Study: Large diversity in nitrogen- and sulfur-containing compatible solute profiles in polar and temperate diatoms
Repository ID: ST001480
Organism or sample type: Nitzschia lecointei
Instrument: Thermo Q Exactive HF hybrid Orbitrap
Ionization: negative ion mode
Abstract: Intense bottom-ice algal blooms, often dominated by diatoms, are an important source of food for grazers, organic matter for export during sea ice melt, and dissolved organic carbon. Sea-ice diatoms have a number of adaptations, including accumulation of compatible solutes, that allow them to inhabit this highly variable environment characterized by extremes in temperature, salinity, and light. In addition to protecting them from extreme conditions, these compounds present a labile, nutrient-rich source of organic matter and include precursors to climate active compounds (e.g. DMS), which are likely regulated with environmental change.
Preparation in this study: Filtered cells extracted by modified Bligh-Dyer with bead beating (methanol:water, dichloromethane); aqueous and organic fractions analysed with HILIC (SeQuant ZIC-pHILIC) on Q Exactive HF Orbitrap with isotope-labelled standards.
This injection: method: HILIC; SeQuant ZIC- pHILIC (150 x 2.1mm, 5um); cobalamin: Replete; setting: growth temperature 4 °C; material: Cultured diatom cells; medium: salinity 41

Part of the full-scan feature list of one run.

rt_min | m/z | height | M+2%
9.08 | 256.060 | 5.0e4 | -
9.09 | 112.998 | 1.4e5 | -
9.11 | 100.003 | 4.9e4 | -
9.12 | 60.869 | 1.3e5 | -
9.14 | 60.967 | 3.0e5 | -
9.14 | 154.899 | 1.2e5 | -
9.14 | 95.983 | 5.4e4 | -
9.15 | 60.984 | 2.8e5 | -
9.15 | 152.995 | 1.8e5 | -
9.15 | 148.952 | 6.6e4 | -
9.15 | 74.993 | 4.1e4 | -
9.17 | 108.901 | 7.5e4 | -
9.19 | 65.013 | 3.2e5 | -
9.19 | 61.001 | 3.0e5 | -
9.20 | 131.035 | 3.5e5 | -
9.20 | 92.024 | 3.3e5 | -
9.20 | 130.040 | 3.3e5 | -
9.20 | 118.040 | 2.8e5 | -
9.20 | 159.067 | 1.8e5 | -
9.20 | 121.040 | 7.8e4 | -
9.20 | 202.073 | 7.3e4 | -
9.20 | 160.051 | 6.6e4 | -
9.20 | 210.078 | 6.2e4 | -
9.20 | 96.056 | 5.1e4 | -
9.20 | 228.070 | 4.4e4 | -
9.20 | 84.019 | 4.1e4 | -
9.22 | 68.013 | 2.0e5 | -
9.22 | 81.045 | 9.8e4 | -
9.22 | 138.066 | 8.4e4 | -
9.22 | 172.027 | 7.3e4 | -
9.22 | 104.024 | 5.7e4 | -
9.22 | 161.046 | 5.2e4 | -
9.23 | 80.024 | 9.7e4 | -
9.23 | 110.898 | 5.4e4 | -
9.23 | 134.071 | 4.0e4 | -
9.23 | 92.049 | 4.0e4 | -
9.25 | 186.044 | 4.5e4 | -
9.26 | 145.051 | 5.9e5 | -
9.26 | 133.051 | 2.9e5 | -
9.26 | 110.035 | 2.7e5 | -
9.26 | 163.062 | 2.5e5 | -
9.26 | 148.051 | 2.3e5 | -
9.26 | 157.051 | 2.3e5 | -
9.26 | 122.035 | 2.0e5 | -
9.26 | 173.046 | 1.0e5 | -
9.26 | 152.046 | 7.2e4 | -
9.26 | 146.035 | 6.4e4 | -
9.26 | 184.062 | 6.0e4 | -
9.26 | 60.957 | 5.8e4 | -
9.26 | 160.062 | 5.5e4 | -
9.26 | 250.049 | 5.3e4 | -
9.28 | 328.485 | 4.3e4 | -
9.29 | 197.973 | 1.1e5 | -
9.31 | 73.028 | 3.7e4 | -
9.34 | 114.919 | 5.5e4 | -
9.36 | 138.030 | 5.1e4 | -
9.36 | 113.923 | 3.2e4 | -
9.37 | 136.862 | 5.4e5 | -
9.37 | 66.009 | 4.8e5 | -
9.37 | 121.051 | 4.8e5 | -
9.37 | 167.836 | 4.1e5 | -
9.37 | 257.939 | 3.4e5 | -
9.37 | 169.833 | 3.4e5 | -
9.37 | 136.051 | 2.6e5 | -
9.37 | 89.969 | 2.6e5 | -
9.37 | 166.834 | 2.5e5 | -
9.37 | 195.976 | 2.4e5 | -
9.37 | 346.872 | 2.3e5 | -
9.37 | 122.035 | 2.0e5 | -
9.37 | 82.040 | 1.9e5 | -
9.37 | 193.979 | 1.8e5 | -
9.37 | 108.019 | 1.7e5 | -
9.37 | 348.870 | 1.7e5 | -
9.37 | 180.859 | 1.6e5 | -
9.37 | 188.092 | 1.4e5 | -
9.37 | 189.078 | 1.3e5 | -
9.37 | 102.055 | 1.2e5 | -
9.37 | 111.019 | 1.2e5 | -
9.37 | 88.987 | 8.5e4 | -
9.37 | 161.046 | 8.1e4 | -
9.37 | 160.062 | 7.8e4 | -
9.37 | 108.919 | 7.7e4 | -
9.37 | 113.035 | 7.0e4 | -
9.37 | 200.094 | 6.8e4 | -
9.37 | 164.035 | 6.7e4 | -
9.37 | 178.858 | 6.3e4 | -
9.37 | 100.003 | 6.0e4 | -
9.37 | 123.019 | 4.9e4 | -
9.37 | 99.925 | 4.2e4 | -
9.37 | 325.185 | 3.6e4 | -
9.37 | 112.039 | 2.8e4 | -
9.39 | 146.866 | 2.9e5 | -
9.39 | 148.863 | 9.1e4 | -
9.39 | 128.900 | 7.6e4 | -
9.39 | 88.039 | 4.1e4 | -
9.39 | 99.969 | 4.0e4 | -
9.39 | 60.973 | 3.8e4 | -
9.40 | 60.869 | 9.6e4 | -
9.40 | 268.902 | 4.7e4 | -
9.42 | 133.886 | 1.7e5 | -
